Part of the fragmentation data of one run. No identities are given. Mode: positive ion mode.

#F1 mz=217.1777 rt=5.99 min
121.055 (90)
175.001 (100)
206.841 (92)
215.148 (100)

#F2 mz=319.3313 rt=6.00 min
87.905 (52)
121.988 (59)
127.052 (44)
160.135 (65)
160.160 (68)
205.191 (38)
206.144 (50)
214.964 (47)
225.272 (53)
234.086 (100)
239.041 (62)
277.210 (56)
314.194 (67)
317.323 (47)

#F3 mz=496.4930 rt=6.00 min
129.957 (87)
163.016 (78)
177.111 (87)
184.071 (76)
221.036 (73)
225.164 (73)
301.179 (71)
333.169 (76)
365.139 (100)
370.305 (92)
435.115 (83)
475.192 (75)
489.195 (97)
494.351 (84)

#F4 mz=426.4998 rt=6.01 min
138.020 (42)
236.292 (39)
301.162 (43)
307.261 (100)
345.103 (40)
349.179 (35)
360.821 (35)
367.233 (38)
369.136 (41)
373.163 (35)
384.206 (40)
405.203 (46)
407.289 (35)
411.310 (38)

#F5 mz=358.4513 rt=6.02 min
107.046 (100)
129.067 (73)
163.087 (70)
181.097 (62)
187.126 (65)
193.115 (83)
246.231 (68)
270.246 (62)
283.156 (67)
315.178 (63)
338.357 (76)
339.295 (71)
351.975 (60)
356.183 (95)

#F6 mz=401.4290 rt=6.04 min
98.017 (70)
137.028 (89)
167.819 (66)
213.857 (87)
279.208 (77)
282.255 (63)
290.163 (73)
296.292 (100)
325.280 (69)
346.157 (65)
358.149 (73)
358.199 (69)
372.188 (65)
383.282 (79)

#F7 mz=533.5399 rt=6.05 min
129.065 (34)
163.949 (30)
227.126 (37)
254.146 (31)
266.165 (33)
357.228 (31)
364.686 (34)
365.154 (28)
389.156 (34)
420.163 (30)
443.164 (29)
495.690 (29)
516.377 (29)
531.371 (100)

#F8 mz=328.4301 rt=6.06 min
126.855 (7)
129.049 (8)
138.875 (8)
155.096 (8)
267.267 (8)
280.200 (8)
286.277 (9)
287.744 (8)
292.288 (8)
308.806 (9)
310.309 (100)
311.313 (27)
312.307 (7)
313.319 (8)

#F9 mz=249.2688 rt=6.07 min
105.023 (26)
133.104 (74)
151.157 (57)
165.108 (65)
168.826 (28)
177.824 (11)
182.092 (100)
195.141 (69)
203.027 (56)
205.131 (65)
219.167 (63)
247.109 (52)

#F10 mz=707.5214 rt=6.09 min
123.040 (7)
126.087 (7)
145.103 (7)
237.162 (8)
282.129 (7)
365.134 (100)
365.235 (8)
366.138 (31)
366.220 (7)
415.161 (7)
504.103 (7)
600.095 (7)
676.291 (8)
705.336 (10)

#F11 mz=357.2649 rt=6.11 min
141.975 (55)
191.110 (55)
224.747 (51)
234.135 (58)
241.994 (53)
293.242 (44)
296.289 (100)
299.025 (58)
299.174 (61)
307.786 (58)
314.187 (49)
321.227 (45)
332.196 (49)
355.245 (52)

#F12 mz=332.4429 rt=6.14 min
135.007 (59)
153.019 (65)
191.071 (54)
239.244 (71)
245.068 (57)
246.131 (69)
257.980 (59)
266.083 (60)
271.158 (57)
274.125 (100)
280.293 (65)
293.248 (63)
313.180 (57)
330.309 (66)

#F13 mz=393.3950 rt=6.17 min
88.045 (94)
133.086 (100)
168.028 (90)
187.153 (65)
198.996 (65)
208.042 (76)
223.147 (74)
227.124 (73)
334.193 (77)
354.061 (94)
370.132 (68)
371.171 (66)
390.731 (79)
391.238 (98)

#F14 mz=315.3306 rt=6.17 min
151.147 (92)
154.997 (83)
211.202 (85)
213.135 (94)
236.200 (87)
256.005 (85)
273.140 (100)
288.149 (98)
294.930 (75)
295.087 (87)
297.234 (87)
312.316 (63)
313.284 (75)
313.312 (71)

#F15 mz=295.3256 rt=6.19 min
99.082 (33)
137.072 (26)
142.127 (29)
160.133 (100)
161.132 (25)
179.140 (47)
235.169 (23)
257.245 (46)
264.149 (26)
266.174 (25)
277.215 (80)
290.108 (26)
293.209 (40)
293.246 (53)

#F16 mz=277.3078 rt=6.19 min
132.962 (75)
134.840 (100)
138.961 (59)
147.080 (54)
163.148 (88)
178.947 (66)
191.035 (64)
233.064 (69)
234.195 (98)
235.164 (75)
243.035 (78)
259.205 (63)
260.199 (64)
275.104 (78)

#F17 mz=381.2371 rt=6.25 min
106.072 (75)
173.121 (67)
241.075 (66)
258.124 (70)
295.266 (80)
312.144 (82)
321.234 (84)
339.201 (74)
347.291 (82)
358.218 (66)
359.205 (100)
361.233 (66)
379.252 (97)
379.335 (64)

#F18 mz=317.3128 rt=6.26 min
136.017 (26)
137.129 (34)
158.089 (27)
178.929 (31)
194.081 (31)
200.016 (33)
205.065 (34)
228.939 (27)
259.113 (25)
271.699 (37)
315.101 (38)
315.196 (28)
315.224 (100)
317.316 (26)

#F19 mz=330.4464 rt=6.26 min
98.985 (31)
119.110 (35)
137.098 (38)
199.044 (31)
218.164 (47)
260.996 (44)
284.157 (43)
291.272 (42)
295.156 (44)
295.296 (44)
310.306 (66)
312.323 (100)
328.200 (33)
328.352 (31)

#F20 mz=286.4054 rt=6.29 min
115.110 (9)
117.089 (11)
139.993 (10)
146.121 (8)
159.132 (8)
171.012 (8)
194.972 (8)
201.183 (8)
226.133 (9)
235.210 (9)
255.124 (10)
267.260 (9)
268.301 (9)
284.328 (100)

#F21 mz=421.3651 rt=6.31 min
107.085 (24)
146.049 (25)
191.060 (18)
217.151 (20)
228.250 (21)
239.145 (18)
240.269 (18)
274.245 (18)
304.194 (20)
341.264 (100)
342.270 (27)
346.312 (17)
365.135 (48)
406.173 (20)

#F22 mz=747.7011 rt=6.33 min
215.112 (69)
227.133 (100)
233.122 (70)
284.330 (73)
310.676 (73)
402.356 (62)
428.378 (69)
587.319 (66)
588.197 (62)
627.382 (62)
691.327 (65)
691.434 (62)
745.492 (70)
745.786 (69)

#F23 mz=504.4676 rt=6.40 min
154.025 (93)
210.116 (70)
258.111 (91)
299.320 (100)
300.720 (69)
313.266 (93)
343.240 (69)
359.239 (73)
378.285 (69)
382.246 (90)
407.742 (72)
441.191 (67)
447.809 (75)
473.267 (72)

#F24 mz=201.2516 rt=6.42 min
103.075 (96)
117.093 (69)
142.973 (100)
145.120 (71)
155.104 (73)
157.183 (51)
160.982 (73)
199.122 (75)

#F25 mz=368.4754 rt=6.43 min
86.064 (25)
106.084 (23)
151.010 (33)
169.118 (25)
171.012 (26)
225.203 (28)
248.005 (28)
283.263 (34)
302.140 (34)
313.672 (23)
327.199 (100)
328.203 (34)
345.211 (41)
366.138 (23)

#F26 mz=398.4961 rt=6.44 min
153.120 (32)
225.081 (33)
228.127 (32)
279.158 (40)
283.266 (35)
309.279 (100)
309.314 (32)
310.308 (37)
311.256 (39)
329.196 (31)
335.009 (44)
335.315 (35)
350.226 (34)
363.259 (46)

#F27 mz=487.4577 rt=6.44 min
239.149 (16)
278.142 (11)
301.272 (12)
365.145 (16)
401.168 (12)
406.162 (16)
407.334 (100)
407.375 (14)
408.348 (20)
409.336 (14)
424.172 (15)
437.205 (12)
485.341 (20)
485.788 (30)

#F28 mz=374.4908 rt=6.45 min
152.113 (21)
211.171 (21)
231.021 (24)
283.264 (44)
284.264 (35)
285.279 (20)
299.248 (19)
318.107 (19)
335.686 (26)
343.224 (21)
345.206 (23)
347.190 (21)
372.287 (21)
372.348 (100)

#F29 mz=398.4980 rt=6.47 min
119.089 (47)
133.097 (49)
175.098 (63)
191.041 (69)
215.139 (52)
309.272 (100)
314.991 (47)
346.208 (58)
355.181 (48)
356.190 (54)
357.156 (49)
358.138 (53)
379.323 (59)
396.285 (49)

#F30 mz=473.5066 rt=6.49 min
133.088 (67)
173.090 (83)
191.107 (75)
227.130 (68)
251.243 (78)
301.144 (78)
334.117 (68)
365.142 (100)
389.116 (68)
389.226 (78)
391.207 (75)
413.270 (82)
471.303 (87)
471.758 (97)

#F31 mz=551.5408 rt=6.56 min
126.067 (22)
140.085 (22)
172.055 (24)
177.023 (22)
201.002 (27)
239.099 (26)
285.282 (27)
303.145 (39)
465.245 (100)
465.332 (23)
466.251 (25)
473.354 (24)
549.316 (22)
549.907 (29)

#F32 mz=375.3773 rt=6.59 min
110.974 (41)
183.232 (46)
221.048 (49)
227.064 (52)
249.109 (39)
266.759 (51)
336.719 (51)
346.297 (46)
352.202 (100)
353.219 (38)
355.432 (56)
369.654 (43)
373.117 (50)
373.336 (41)

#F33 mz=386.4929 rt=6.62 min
130.053 (21)
151.172 (30)
231.881 (20)
251.025 (20)
271.220 (23)
297.276 (100)
298.278 (64)
305.083 (22)
335.111 (20)
342.196 (20)
350.904 (22)
351.273 (19)
367.248 (22)
384.201 (20)

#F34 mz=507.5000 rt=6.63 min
127.039 (69)
142.065 (76)
245.136 (63)
260.110 (65)
272.260 (63)
287.201 (65)
309.278 (97)
404.219 (65)
417.752 (79)
421.222 (95)
428.368 (100)
486.181 (64)
504.827 (65)
505.883 (79)

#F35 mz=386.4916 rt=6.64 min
130.047 (34)
173.074 (35)
193.120 (25)
257.986 (27)
282.229 (25)
290.146 (27)
297.274 (100)
297.312 (25)
298.286 (29)
300.165 (25)
325.230 (43)
346.916 (24)
355.223 (24)
360.345 (24)

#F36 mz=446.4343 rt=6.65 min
121.101 (37)
145.144 (30)
209.045 (28)
221.137 (29)
310.282 (100)
310.312 (34)
398.181 (31)
399.189 (30)
435.288 (39)
436.810 (28)
443.336 (72)
443.389 (39)
444.281 (41)
444.359 (29)

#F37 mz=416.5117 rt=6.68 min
114.092 (40)
132.100 (100)
145.002 (21)
151.145 (24)
257.166 (23)
271.158 (34)
275.114 (21)
311.295 (79)
324.315 (23)
334.670 (24)
359.386 (22)
372.157 (22)
385.346 (24)
397.177 (24)

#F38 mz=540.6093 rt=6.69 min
151.112 (100)
201.167 (64)
203.186 (77)
302.040 (56)
336.712 (58)
355.031 (60)
451.208 (51)
453.239 (62)
483.353 (53)
501.359 (61)
507.378 (57)
520.351 (53)
537.349 (99)
538.337 (52)

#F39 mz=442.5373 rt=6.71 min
227.158 (43)
230.801 (49)
309.275 (81)
315.184 (100)
323.289 (45)
352.711 (59)
374.010 (53)
378.983 (43)
381.206 (45)
385.089 (71)
385.164 (88)
399.291 (42)
427.352 (44)
436.241 (47)

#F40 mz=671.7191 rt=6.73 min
91.052 (64)
128.979 (65)
133.079 (62)
174.071 (63)
213.162 (72)
385.176 (100)
423.330 (63)
447.295 (65)
483.347 (64)
607.386 (63)
623.413 (64)
666.969 (67)
669.393 (64)
669.427 (68)

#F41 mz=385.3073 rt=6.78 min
95.089 (14)
143.006 (13)
171.002 (14)
185.011 (13)
221.072 (16)
245.062 (15)
297.280 (15)
311.305 (22)
343.213 (26)
345.159 (14)
349.311 (13)
359.220 (13)
373.655 (15)
383.179 (100)

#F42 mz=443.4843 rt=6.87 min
123.118 (82)
147.102 (70)
186.093 (78)
217.196 (83)
287.205 (88)
287.269 (100)
353.160 (75)
361.139 (83)
381.186 (77)
423.318 (77)
424.338 (73)
441.260 (77)
441.310 (100)
441.344 (92)

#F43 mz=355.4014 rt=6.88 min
99.060 (100)
147.082 (80)
155.107 (72)
163.115 (70)
197.095 (90)
229.117 (90)
285.821 (82)
315.292 (68)
322.337 (78)
331.305 (82)
334.314 (77)
339.331 (72)
347.235 (80)
353.163 (70)

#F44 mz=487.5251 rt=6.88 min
151.074 (75)
158.994 (83)
159.047 (75)
229.153 (85)
245.224 (85)
280.297 (81)
287.235 (72)
314.300 (98)
353.167 (81)
362.100 (89)
363.973 (100)
409.135 (87)
449.300 (74)
467.391 (75)

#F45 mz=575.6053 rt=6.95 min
166.097 (62)
206.012 (58)
209.039 (63)
225.962 (56)
265.153 (54)
326.397 (56)
353.227 (64)
371.206 (59)
376.206 (65)
476.837 (60)
509.240 (58)
519.325 (63)
558.607 (65)
573.385 (100)

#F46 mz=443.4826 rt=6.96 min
99.102 (65)
167.114 (75)
169.105 (65)
198.962 (70)
254.143 (64)
255.140 (68)
289.160 (67)
304.677 (78)
347.302 (71)
350.755 (77)
401.846 (68)
409.771 (100)
414.740 (71)
441.276 (81)

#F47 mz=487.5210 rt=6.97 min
97.027 (76)
115.961 (74)
137.094 (74)
239.820 (100)
254.036 (74)
255.179 (81)
281.214 (77)
333.132 (81)
337.808 (92)
353.021 (87)
370.118 (77)
379.192 (74)
395.019 (87)
485.387 (84)

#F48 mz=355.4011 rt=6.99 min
143.018 (53)
151.875 (44)
221.794 (51)
234.955 (44)
245.230 (53)
258.124 (51)
263.231 (52)
285.800 (46)
290.288 (46)
295.283 (52)
298.172 (53)
336.362 (49)
338.072 (49)
353.298 (100)

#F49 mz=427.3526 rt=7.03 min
119.087 (72)
142.934 (62)
188.099 (64)
191.148 (81)
311.323 (64)
329.197 (70)
369.219 (67)
385.176 (57)
387.745 (97)
388.752 (56)
398.277 (72)
411.331 (58)
411.376 (58)
425.368 (100)

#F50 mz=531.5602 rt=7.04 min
187.115 (51)
188.099 (44)
201.127 (53)
233.074 (40)
284.269 (52)
330.248 (47)
343.221 (40)
349.181 (43)
370.172 (40)
381.241 (45)
464.183 (45)
465.323 (43)
529.352 (100)
529.428 (51)

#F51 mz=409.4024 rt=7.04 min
155.891 (65)
181.097 (74)
209.054 (63)
274.026 (75)
291.191 (74)
324.230 (66)
326.272 (63)
336.668 (82)
340.127 (71)
369.261 (100)
371.218 (75)
406.222 (63)
407.243 (66)
407.302 (80)

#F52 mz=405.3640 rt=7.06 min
125.091 (8)
230.124 (10)
262.036 (10)
270.969 (11)
292.218 (8)
325.272 (100)
326.274 (39)
341.954 (10)
348.297 (8)
378.704 (11)
403.166 (11)
403.248 (8)
403.355 (9)
403.399 (10)

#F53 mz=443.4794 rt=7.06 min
109.063 (67)
215.186 (56)
261.180 (56)
319.226 (63)
327.113 (68)
341.016 (55)
354.219 (58)
357.210 (54)
371.183 (68)
377.257 (100)
383.247 (60)
407.310 (74)
407.695 (82)
423.273 (55)

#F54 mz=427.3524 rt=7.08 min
98.868 (68)
113.057 (84)
267.176 (75)
275.260 (84)
311.284 (100)
312.292 (68)
312.996 (67)
319.055 (70)
335.789 (75)
347.250 (65)
358.034 (70)
373.302 (84)
418.342 (74)
427.358 (79)

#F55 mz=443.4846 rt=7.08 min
135.003 (80)
141.095 (71)
199.142 (43)
210.123 (60)
240.239 (59)
301.173 (47)
311.290 (100)
325.307 (48)
351.207 (44)
377.267 (48)
424.268 (53)
425.314 (50)
435.763 (52)
441.322 (54)

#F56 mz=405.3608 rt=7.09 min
161.129 (26)
199.002 (26)
224.917 (26)
270.978 (22)
307.222 (25)
324.216 (26)
325.272 (100)
390.240 (27)
399.266 (23)
402.373 (22)
403.120 (22)
403.268 (22)
403.332 (28)
403.711 (24)

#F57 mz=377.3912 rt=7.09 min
124.995 (59)
183.211 (69)
191.077 (54)
194.120 (54)
195.137 (95)
196.143 (54)
197.126 (83)
198.789 (68)
207.096 (100)
222.183 (54)
323.292 (63)
336.690 (56)
371.237 (73)
375.264 (88)

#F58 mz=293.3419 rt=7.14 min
123.118 (13)
153.937 (15)
160.133 (100)
160.155 (15)
161.134 (27)
163.889 (9)
231.161 (15)
252.200 (12)
259.725 (18)
273.223 (14)
274.223 (16)

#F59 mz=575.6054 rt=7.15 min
97.990 (80)
104.991 (71)
230.922 (69)
263.158 (63)
265.176 (66)
277.138 (74)
285.172 (61)
345.222 (100)
370.279 (61)
372.238 (61)
483.054 (61)
564.837 (64)
565.836 (76)
573.360 (66)

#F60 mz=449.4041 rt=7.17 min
130.996 (5)
195.103 (6)
270.975 (5)
274.165 (4)
327.308 (5)
344.069 (4)
345.192 (5)
359.911 (6)
368.230 (4)
369.298 (100)
370.300 (36)
371.300 (9)
446.391 (7)
447.268 (4)

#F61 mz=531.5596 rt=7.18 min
203.121 (37)
212.930 (35)
226.202 (33)
314.833 (41)
355.700 (35)
388.152 (37)
414.048 (41)
419.324 (32)
429.267 (38)
469.226 (35)
471.240 (100)
472.308 (33)
473.321 (33)
529.336 (32)

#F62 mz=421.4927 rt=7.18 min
133.083 (54)
134.033 (58)
153.059 (66)
177.108 (66)
231.137 (55)
236.158 (54)
239.152 (100)
263.236 (41)
275.171 (65)
307.124 (54)
318.974 (61)
355.282 (55)
407.225 (45)
419.181 (50)

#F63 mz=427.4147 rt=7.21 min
147.116 (13)
150.874 (19)
151.096 (55)
220.035 (13)
231.048 (13)
243.178 (14)
303.072 (13)
332.218 (14)
337.315 (13)
347.313 (100)
348.320 (21)
368.337 (13)
387.204 (13)
425.292 (13)

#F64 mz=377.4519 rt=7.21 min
109.100 (30)
195.119 (100)
209.048 (18)
285.239 (20)
302.691 (18)
315.960 (21)
317.072 (29)
319.226 (22)
348.022 (21)
354.152 (20)
359.719 (24)
366.723 (19)
375.135 (19)
375.254 (44)

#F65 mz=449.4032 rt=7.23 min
127.034 (19)
149.058 (18)
205.191 (18)
209.080 (20)
267.173 (20)
347.711 (20)
369.297 (100)
370.298 (53)
371.310 (18)
377.114 (19)
381.287 (20)
404.228 (20)
447.226 (24)
447.272 (34)

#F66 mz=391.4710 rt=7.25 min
137.024 (29)
143.083 (47)
195.119 (100)
208.120 (44)
247.063 (32)
265.137 (43)
285.269 (32)
309.139 (16)
350.182 (37)
353.265 (35)
361.234 (64)
389.219 (28)
389.306 (39)

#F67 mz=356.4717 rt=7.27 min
95.100 (10)
100.073 (10)
109.108 (11)
111.114 (11)
182.885 (9)
223.216 (12)
268.071 (10)
303.305 (30)
321.311 (24)
322.252 (9)
338.341 (100)
339.342 (33)
340.403 (10)
341.344 (9)

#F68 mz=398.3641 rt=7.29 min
129.029 (30)
132.090 (29)
147.112 (31)
197.065 (33)
207.217 (28)
226.080 (28)
240.100 (46)
252.066 (56)
266.084 (29)
281.178 (33)
311.298 (44)
387.224 (35)
395.366 (31)
396.367 (100)

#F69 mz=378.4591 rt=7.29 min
122.061 (75)
163.108 (81)
184.820 (75)
193.124 (85)
219.009 (81)
259.021 (91)
263.142 (87)
282.046 (92)
307.878 (79)
328.952 (100)
341.197 (87)
348.714 (75)
349.178 (92)
354.868 (83)

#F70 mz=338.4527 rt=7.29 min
134.994 (49)
153.126 (48)
200.859 (59)
205.149 (54)
226.214 (77)
267.271 (54)
277.209 (97)
278.222 (100)
288.178 (57)
321.316 (79)
322.316 (48)
329.208 (60)
336.217 (52)
336.283 (56)

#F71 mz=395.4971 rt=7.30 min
95.084 (60)
105.068 (100)
121.097 (55)
123.112 (53)
145.101 (55)
149.027 (63)
173.134 (94)
174.137 (55)
218.862 (54)
240.104 (54)
358.200 (63)
366.225 (63)
390.249 (54)
393.206 (64)

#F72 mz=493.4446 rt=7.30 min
305.213 (29)
333.195 (33)
343.159 (28)
379.328 (31)
409.158 (30)
411.199 (37)
413.318 (100)
414.324 (74)
460.310 (30)
460.806 (32)
461.799 (29)
468.279 (34)
475.367 (43)
490.318 (29)

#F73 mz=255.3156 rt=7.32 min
109.111 (32)
113.097 (24)
125.133 (30)
130.990 (30)
135.126 (24)
139.112 (25)
143.130 (30)
153.129 (32)
153.170 (27)
163.149 (32)
199.162 (30)
219.209 (100)
237.222 (63)
253.178 (29)

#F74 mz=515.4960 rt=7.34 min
133.082 (24)
188.102 (12)
239.125 (15)
240.144 (13)
241.278 (18)
266.192 (13)
272.133 (12)
331.284 (12)
347.311 (13)
350.258 (15)
435.366 (100)
436.368 (39)
437.362 (17)
513.342 (21)

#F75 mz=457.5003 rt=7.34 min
117.068 (86)
133.096 (94)
144.080 (92)
177.059 (88)
281.242 (98)
299.161 (92)
331.197 (94)
337.236 (86)
341.260 (100)
387.268 (94)
397.199 (88)
415.248 (98)
417.368 (90)
455.320 (98)

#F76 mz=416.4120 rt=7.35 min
155.097 (55)
157.049 (64)
173.107 (54)
186.961 (55)
208.986 (55)
221.132 (51)
281.245 (55)
295.207 (58)
354.270 (55)
397.286 (51)
410.756 (56)
413.305 (80)
414.288 (63)
414.390 (100)

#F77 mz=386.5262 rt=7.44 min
97.098 (35)
184.172 (43)
188.034 (41)
212.066 (37)
231.228 (43)
267.154 (43)
295.192 (26)
311.187 (29)
317.190 (33)
340.342 (26)
350.381 (31)
368.387 (100)
380.066 (35)
384.328 (34)

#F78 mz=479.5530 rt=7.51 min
102.066 (54)
117.111 (62)
133.081 (77)
133.098 (53)
178.120 (95)
195.125 (50)
221.138 (54)
265.186 (52)
283.175 (100)
284.191 (55)
285.275 (69)
329.303 (81)
438.785 (52)
441.223 (51)

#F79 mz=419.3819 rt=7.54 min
78.980 (50)
233.953 (18)
238.876 (23)
240.833 (22)
283.971 (18)
302.048 (19)
304.085 (24)
339.285 (100)
340.291 (42)
399.328 (30)
400.326 (19)
417.250 (24)
417.300 (27)
417.335 (33)

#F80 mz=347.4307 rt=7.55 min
98.997 (38)
133.084 (31)
134.999 (13)
151.094 (100)
156.008 (24)
198.229 (38)
203.179 (28)
225.261 (26)
264.970 (22)
303.295 (33)
305.238 (36)
309.102 (28)
345.079 (50)
345.171 (29)

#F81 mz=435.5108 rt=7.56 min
107.071 (49)
143.133 (51)
177.112 (41)
239.150 (49)
240.166 (44)
247.070 (57)
253.156 (51)
273.155 (41)
321.161 (54)
378.291 (47)
397.223 (45)
401.752 (50)
403.345 (40)
433.753 (100)

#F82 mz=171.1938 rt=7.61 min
86.074 (23)
87.094 (64)
101.057 (58)
110.979 (100)
130.158 (26)
154.961 (73)
169.119 (56)

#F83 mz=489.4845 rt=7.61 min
110.100 (76)
151.150 (71)
213.107 (60)
261.103 (72)
297.216 (69)
313.212 (71)
364.871 (71)
367.265 (69)
378.198 (64)
393.270 (61)
453.326 (74)
469.391 (67)
478.830 (64)
486.841 (100)

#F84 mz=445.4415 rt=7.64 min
151.079 (65)
209.138 (59)
211.117 (70)
266.250 (57)
294.836 (77)
333.235 (72)
354.283 (73)
359.116 (64)
430.349 (59)
434.806 (65)
436.247 (60)
440.029 (59)
442.830 (72)
443.349 (100)

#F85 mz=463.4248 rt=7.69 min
121.082 (8)
145.101 (7)
182.076 (7)
182.098 (12)
365.151 (7)
383.311 (100)
384.308 (32)
385.319 (8)
394.134 (9)
403.124 (7)
408.664 (8)
446.277 (9)
447.308 (10)
460.355 (13)

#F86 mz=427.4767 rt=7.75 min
107.086 (31)
186.131 (29)
187.072 (27)
201.169 (25)
225.999 (28)
263.846 (27)
311.296 (27)
319.226 (28)
323.267 (31)
362.415 (30)
365.147 (25)
425.285 (100)
425.364 (25)
425.466 (25)

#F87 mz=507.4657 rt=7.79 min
190.904 (10)
196.222 (12)
276.159 (9)
297.799 (10)
360.698 (10)
427.339 (100)
428.224 (10)
428.344 (55)
429.339 (12)
463.267 (9)
468.361 (10)
505.229 (9)
505.343 (28)
505.376 (24)

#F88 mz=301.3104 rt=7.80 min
90.997 (14)
139.107 (15)
140.119 (20)
197.221 (15)
211.041 (20)
221.224 (16)
235.135 (16)
239.202 (16)
240.246 (16)
242.246 (18)
257.250 (47)
258.252 (100)
259.249 (26)
270.897 (17)

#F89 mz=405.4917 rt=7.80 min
133.084 (93)
159.117 (61)
207.103 (100)
215.198 (67)
223.148 (93)
250.176 (86)
267.206 (67)
284.279 (82)
349.271 (72)
387.248 (67)
401.074 (60)
403.249 (97)
403.285 (63)
403.317 (100)

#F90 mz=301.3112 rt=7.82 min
100.999 (26)
123.138 (18)
156.020 (35)
178.938 (37)
184.885 (38)
230.215 (38)
240.240 (100)
241.240 (30)
258.250 (72)
259.196 (15)
259.269 (34)
260.991 (19)
276.255 (37)

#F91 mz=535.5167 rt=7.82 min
133.084 (28)
222.234 (35)
229.859 (31)
247.257 (31)
262.758 (28)
266.156 (28)
327.200 (100)
362.893 (27)
413.761 (28)
458.283 (27)
471.354 (32)
528.294 (39)
533.329 (47)
533.373 (72)

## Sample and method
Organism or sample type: Homo sapiens
MS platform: maXis
Study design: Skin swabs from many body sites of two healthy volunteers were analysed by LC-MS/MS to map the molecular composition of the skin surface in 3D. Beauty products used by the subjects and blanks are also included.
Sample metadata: method: electrospray ionization (positive), C18 reverse phase, maXis Impact; material: skin swab; clinical group: healthy; extract: ethanol-water (1:1)
Study: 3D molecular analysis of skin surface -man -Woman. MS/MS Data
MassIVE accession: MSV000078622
